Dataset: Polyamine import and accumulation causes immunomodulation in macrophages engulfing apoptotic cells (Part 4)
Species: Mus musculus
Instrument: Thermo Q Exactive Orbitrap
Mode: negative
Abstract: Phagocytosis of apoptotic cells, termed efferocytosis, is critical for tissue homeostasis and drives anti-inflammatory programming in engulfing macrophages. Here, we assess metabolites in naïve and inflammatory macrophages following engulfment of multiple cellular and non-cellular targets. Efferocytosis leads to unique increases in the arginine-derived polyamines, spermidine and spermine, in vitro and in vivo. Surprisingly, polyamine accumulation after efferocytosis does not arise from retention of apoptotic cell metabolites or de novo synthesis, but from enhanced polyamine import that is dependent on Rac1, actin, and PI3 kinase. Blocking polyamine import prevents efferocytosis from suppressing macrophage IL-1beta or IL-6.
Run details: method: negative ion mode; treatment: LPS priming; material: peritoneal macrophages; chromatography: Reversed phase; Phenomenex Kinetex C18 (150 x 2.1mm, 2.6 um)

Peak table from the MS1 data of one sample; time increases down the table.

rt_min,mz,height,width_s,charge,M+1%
0.69,422.948,3.6e4,5,-,-
0.69,539.974,3.4e4,7,-,-
0.69,104.017,2.9e4,8,-,-
0.69,111.055,2.9e4,4,-,-
0.69,288.953,2.9e4,3,-,-
0.69,272.958,2.8e4,2,-,-
0.69,157.061,2.4e4,3,-,-
0.69,532.946,9.6e4,9,-,-
0.69,518.966,7.3e4,5,-,-
0.69,601.979,6.7e4,8,-,-
0.69,368.976,6.6e4,3,-,-
0.69,682.972,6.6e4,6,-,-
0.69,652.926,5.4e4,6,-,-
0.69,816.931,5.0e4,5,-,-
0.69,538.995,4.9e4,6,-,-
0.69,565.950,4.7e4,3,-,-
0.69,599.944,4.3e4,6,-,-
0.69,613.960,4.3e4,3,-,-
0.69,586.954,4.2e4,6,-,-
0.69,802.916,3.5e4,7,-,-
0.69,705.994,3.4e4,9,-,-
0.69,158.988,2.9e4,13,-,-
0.69,122.023,2.6e4,8,-,-
0.69,114.979,2.3e4,7,-,-
0.69,157.993,2.3e4,4,-,-
0.70,171.001,6.6e4,14,-,-
0.70,567.985,4.9e4,5,-,-
0.70,286.973,3.8e4,4,-,-
0.70,558.942,3.1e4,4,-,-
0.70,715.938,3.0e4,2,-,-
0.71,211.008,3.7e4,8,-,-
0.71,633.937,3.2e4,7,-,-
0.71,111.007,2.5e4,6,-,-
0.71,654.940,2.4e4,3,-,-
0.71,553.969,4.8e4,7,-,-
0.71,576.951,4.5e4,8,-,-
0.71,640.945,3.4e4,7,-,-
0.71,884.918,2.7e4,8,-,-
0.72,562.935,4.1e4,8,-,-
0.72,750.960,3.8e4,8,-,-
